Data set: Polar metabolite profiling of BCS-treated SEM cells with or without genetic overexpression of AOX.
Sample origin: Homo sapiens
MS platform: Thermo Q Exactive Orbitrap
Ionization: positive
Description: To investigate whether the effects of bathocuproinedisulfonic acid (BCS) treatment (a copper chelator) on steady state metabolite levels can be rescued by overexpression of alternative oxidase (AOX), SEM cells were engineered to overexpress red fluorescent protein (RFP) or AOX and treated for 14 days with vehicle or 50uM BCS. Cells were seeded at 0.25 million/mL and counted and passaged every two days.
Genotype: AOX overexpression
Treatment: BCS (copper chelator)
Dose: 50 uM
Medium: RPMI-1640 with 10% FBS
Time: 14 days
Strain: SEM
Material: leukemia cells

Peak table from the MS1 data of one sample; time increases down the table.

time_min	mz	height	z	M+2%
9.11	92.016	2.5e5	-	-
9.11	176.055	2.5e5	-	-
9.11	362.019	1.8e5	-	-
9.11	348.992	1.5e5	-	-
9.11	170.063	1.5e5	-	-
9.11	411.103	1.3e5	-	-
9.11	218.995	1.2e5	-	-
9.11	733.081	8.3e4	-	-
9.14	171.054	1.6e5	-	-
9.14	566.057	9.8e4	-	-
9.14	502.029	9.2e4	-	-
9.14	370.095	8.4e4	-	-
9.14	279.090	7.4e4	-	-
9.16	435.017	5.6e5	-	-
9.16	146.092	5.6e5	-	-
9.16	248.034	1.8e5	-	-
9.16	377.026	1.7e5	-	-
9.16	182.057	1.7e5	-	-
9.16	233.112	1.1e5	-	-
9.16	329.144	7.7e4	-	-
9.19	430.062	4.7e5	-	-
9.19	272.042	2.8e5	-	-
9.19	364.054	2.3e5	2	-
9.19	593.038	1.9e5	-	-
9.19	570.072	1.7e5	-	-
9.19	588.083	1.7e5	-	-
9.19	120.055	1.2e5	-	-
9.19	562.097	1.2e5	-	-
9.19	417.007	1.0e5	-	-
9.19	127.050	8.2e4	-	-
9.21	232.081	5.6e5	-	-
9.21	85.028	4.6e5	-	-
9.21	209.076	4.5e5	-	-
9.21	395.025	3.5e5	-	-
9.21	742.088	3.5e5	-	-
9.21	413.036	3.1e5	-	-
9.21	258.071	1.9e5	-	-
9.21	738.128	1.8e5	-	-
9.21	372.544	1.7e5	-	-
9.21	575.027	1.6e5	-	-
9.21	85.052	1.6e5	-	-
9.21	619.032	1.1e5	-	-
9.21	73.788	9.9e4	-	-
9.21	306.080	7.9e4	-	-
9.23	158.153	4.0e5	-	-
9.23	393.080	2.9e5	-	-
9.23	507.124	1.8e5	-	-
9.23	554.111	1.5e5	-	-
9.23	445.976	1.5e5	-	-
9.23	75.031	9.2e4	-	-
9.23	155.106	9.1e4	-	-
9.26	410.071	4.8e5	-	-
9.26	376.037	3.0e5	1	-
9.26	220.081	2.8e5	-	-
9.26	83.060	2.4e5	-	-
9.26	112.039	1.9e5	-	-
9.26	424.569	1.7e5	-	-
9.26	80.049	1.7e5	-	-
9.26	175.005	1.0e5	-	-
9.28	102.127	4.5e5	-	-
9.28	73.789	3.4e5	-	-
9.28	130.060	3.2e5	-	-
9.28	130.009	3.1e5	-	-
9.28	130.042	2.9e5	-	-
9.28	200.068	2.4e5	-	-
9.28	416.065	2.4e5	-	-
9.28	559.054	1.8e5	-	-
9.28	313.142	1.7e5	-	-
9.28	178.122	1.6e5	-	-
9.28	542.067	1.4e5	-	-
9.28	847.125	1.3e5	-	-
9.28	864.119	1.2e5	-	-
9.28	152.016	7.2e4	-	-
9.31	321.091	5.2e5	-	-
9.31	324.091	5.1e5	-	-
9.31	116.070	4.1e5	-	-
9.31	348.992	3.2e5	-	-
9.31	132.076	3.0e5	-	-
9.31	375.051	2.9e5	-	-
9.31	259.092	2.2e5	-	-
9.31	276.070	2.2e5	-	-
9.31	190.118	1.8e5	-	-
9.31	409.074	1.4e5	-	-
9.31	292.971	1.4e5	-	-
9.31	277.102	1.3e5	-	-
9.31	483.107	1.3e5	-	-
9.31	365.080	1.3e5	-	-
9.31	347.057	1.0e5	-	-
9.31	342.101	9.7e4	-	-
9.33	567.049	3.7e5	-	-
9.33	372.042	3.7e5	-	-
9.33	368.047	1.9e5	-	-
9.33	235.633	1.7e5	-	-
9.33	128.034	1.7e5	-	-
9.33	276.039	1.4e5	-	-
9.33	338.093	9.4e4	-	-
9.33	360.148	9.1e4	-	-
9.33	140.034	8.7e4	-	-
9.33	169.085	8.2e4	-	-
9.33	73.028	7.9e4	-	-
9.36	551.072	4.9e5	1	-
9.36	391.016	3.8e5	-	-
9.36	90.091	3.6e5	-	-
9.36	157.060	3.1e5	-	-
9.36	155.042	2.0e5	-	-
9.36	70.028	1.7e5	-	-
9.36	268.102	1.3e5	-	-
9.36	417.066	1.1e5	-	-
9.36	376.538	9.6e4	-	-
9.36	115.050	9.4e4	-	-
9.36	219.047	5.9e4	-	-
9.38	265.111	4.3e5	-	-
9.38	492.113	4.0e5	-	-
9.38	301.113	3.1e5	-	-
9.38	274.103	1.8e5	-	-
9.38	339.101	1.5e5	-	-
9.38	433.106	1.2e5	-	-
9.38	204.086	9.8e4	-	-
9.38	270.053	8.7e4	-	-
9.38	148.096	7.0e4	-	-
9.38	158.081	6.9e4	-	-
9.38	114.055	5.9e4	-	-
9.41	144.065	4.1e5	-	-
9.41	693.128	2.9e5	1	-
9.41	281.060	2.6e5	-	-
9.41	365.103	1.9e5	-	-
9.41	101.016	1.6e5	-	-
9.41	245.076	1.3e5	-	-
9.41	124.039	9.4e4	-	-
9.41	217.081	9.2e4	-	-
9.41	207.061	8.8e4	-	-
9.41	207.047	8.5e4	-	-
9.41	319.062	7.9e4	-	-
9.41	213.086	6.7e4	-	-
9.41	233.046	6.6e4	-	-
9.41	231.060	6.5e4	-	-
9.41	216.086	6.5e4	-	-
9.43	473.117	5.1e5	1	-
9.43	204.043	4.7e5	-	-
9.43	188.055	4.4e5	-	-
9.43	263.073	3.9e5	-	-
9.43	461.015	3.5e5	-	-
9.43	398.014	3.4e5	-	-
9.43	329.060	3.3e5	-	-
9.43	233.026	2.9e5	-	-
9.43	459.069	2.9e5	-	-
9.43	239.065	2.8e5	-	-
9.43	417.042	2.3e5	-	-
9.43	172.060	2.3e5	-	-
9.43	234.076	2.2e5	-	-
9.43	391.045	2.1e5	-	-
9.43	323.143	1.6e5	-	-
9.43	255.058	1.4e5	-	-
9.43	415.078	1.3e5	-	-
9.43	457.156	1.1e5	-	-
9.43	231.010	9.9e4	-	-
9.43	415.061	8.4e4	-	-
9.43	160.060	7.4e4	-	-
9.43	83.270	6.7e4	-	-
9.43	285.093	6.5e4	-	-
9.46	212.052	5.7e5	-	-
9.46	88.112	5.0e5	-	-
9.46	294.081	4.7e5	-	-
9.46	250.091	3.5e5	-	-
9.46	323.107	2.8e5	-	-
9.46	345.041	1.4e5	-	-
9.46	296.096	1.3e5	-	-
9.46	240.107	1.3e5	-	-
9.46	427.097	1.2e5	-	-
9.46	244.165	1.2e5	-	-
9.46	134.044	1.2e5	-	-
9.46	178.070	1.1e5	-	-
9.46	182.027	1.0e5	-	-
9.46	126.055	9.4e4	-	-
9.46	222.097	9.2e4	-	-
9.46	329.046	9.2e4	-	-
9.46	227.102	8.8e4	-	-
9.46	143.056	8.4e4	-	-
9.46	128.070	8.3e4	-	-
9.46	406.112	7.3e4	-	-
9.46	127.050	6.7e4	-	-
9.46	145.049	6.2e4	-	-
9.46	248.123	5.8e4	-	-
9.48	364.103	2.6e5	-	-
9.48	96.044	2.2e5	-	-
9.51	361.181	5.1e5	-	-
9.51	267.097	4.2e5	-	-
9.51	302.097	3.7e5	-	-
9.51	120.044	1.8e5	-	-
9.51	100.075	1.4e5	-	-
9.51	361.170	1.0e5	-	-
9.51	507.111	8.7e4	-	-
9.51	221.002	8.2e4	-	-
9.51	352.319	5.2e4	-	-
9.53	508.108	3.2e5	1	-
9.53	666.127	2.3e5	1	-
9.53	647.453	7.5e4	-	-
9.53	304.246	5.1e4	-	-
9.56	101.059	1.8e5	-	-
9.56	241.154	7.7e4	-	-
